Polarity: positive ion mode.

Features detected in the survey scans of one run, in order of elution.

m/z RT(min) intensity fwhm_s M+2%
515.332 15.95 1.7e1 4 -
602.516 15.96 6.8e1 23 -
526.492 15.96 5.6e1 4 -
542.523 15.96 3.4e1 4 -
928.149 15.96 1.5e1 12 -
618.548 15.97 7.2e1 18 -
630.544 15.97 6.5e1 17 -
660.589 15.97 5.8e1 13 -
186.978 15.97 3.1e1 4 -
616.536 15.97 6.0e1 10 -
638.598 15.97 5.8e1 4 -
607.549 15.97 5.1e1 16 -
649.587 15.97 4.2e1 3 -
539.491 15.97 3.8e1 5 -
680.629 15.97 3.2e1 3 -
700.625 15.97 3.1e1 5 -
645.567 15.97 2.8e1 4 -
693.649 15.97 1.8e1 3 -
521.436 15.97 1.8e1 3 -
685.572 15.97 1.7e1 4 -
510.461 15.98 5.5e1 6 -
651.604 15.98 3.6e1 12 -
663.597 15.98 3.2e1 5 -
714.635 15.98 2.5e1 7 -
533.454 15.98 2.2e1 5 -
610.561 15.99 6.1e1 5 -
595.549 15.99 4.8e1 8 -
522.449 15.99 4.4e1 5 -
555.534 15.99 3.8e1 7 -
569.341 15.99 1.9e1 4 -
568.542 16.00 7.2e1 5 -
664.625 16.00 5.1e1 6 -
383.245 16.00 3.9e1 2 -
625.604 16.00 3.4e1 4 -
616.367 16.00 2.5e1 4 -
103.962 16.00 2.3e1 5 -
507.245 16.00 2.3e1 10 -
538.495 16.01 7.3e1 17 -
332.277 16.01 6.0e1 5 -
635.577 16.01 4.3e1 8 -
141.979 16.01 3.7e1 4 -
706.667 16.01 3.2e1 5 -
506.433 16.01 2.4e1 5 -
226.952 16.01 2.3e1 6 -
514.491 16.01 2.2e1 4 -
564.504 16.02 8.4e1 15 -
590.522 16.02 8.1e1 33 -
582.547 16.02 7.0e1 3 -
397.271 16.02 5.6e1 8 -
678.623 16.02 5.3e1 5 -
556.521 16.02 4.2e1 4 -
704.638 16.02 3.7e1 6 -
645.555 16.02 3.4e1 6 -
647.582 16.02 3.2e1 6 -
541.510 16.02 2.3e1 3 -
223.986 16.02 2.2e1 3 -
671.563 16.02 2.2e1 4 -
744.666 16.02 1.6e1 5 -
397.264 16.02 6.9e1 4 -
275.262 16.02 4.4e1 4 -
310.718 16.02 4.3e1 3 -
525.482 16.02 3.2e1 4 -
689.625 16.02 3.2e1 5 -
542.530 16.02 3.0e1 4 -
695.637 16.02 1.9e1 6 -
633.555 16.03 4.6e1 3 -
312.043 16.03 4.4e1 3 -
528.516 16.03 2.3e1 7 -
593.528 16.04 4.5e1 6 -
661.588 16.04 3.1e1 6 -
677.632 16.04 2.9e1 4 -
657.549 16.04 2.1e1 7 -
662.597 16.05 7.8e1 10 -
901.461 16.05 4.7e1 4 -
702.608 16.05 3.9e1 6 -
617.525 16.05 3.8e1 7 -
504.421 16.05 1.7e1 5 -
554.519 16.06 7.8e1 16 -
648.582 16.06 7.0e1 4 -
534.464 16.06 4.4e1 6 -
498.472 16.06 3.2e1 6 -
186.978 16.06 2.5e1 11 -
102.135 16.06 1.6e1 5 -
610.578 16.07 5.3e1 6 -
512.484 16.07 5.1e1 4 -
660.579 16.07 4.6e1 4 -
614.528 16.07 4.3e1 7 -
140.993 16.07 3.5e1 6 -
273.153 16.07 2.9e1 5 -
522.466 16.08 4.9e1 9 -
526.496 16.08 4.9e1 14 -
633.563 16.08 4.1e1 6 -
551.485 16.08 3.6e1 5 -
718.660 16.08 3.1e1 7 -
103.959 16.08 2.2e1 4 -
568.536 16.08 7.3e1 11 -
550.497 16.08 7.1e1 11 -
524.480 16.08 6.3e1 23 -
574.491 16.08 5.5e1 20 -
628.530 16.08 4.2e1 28 -
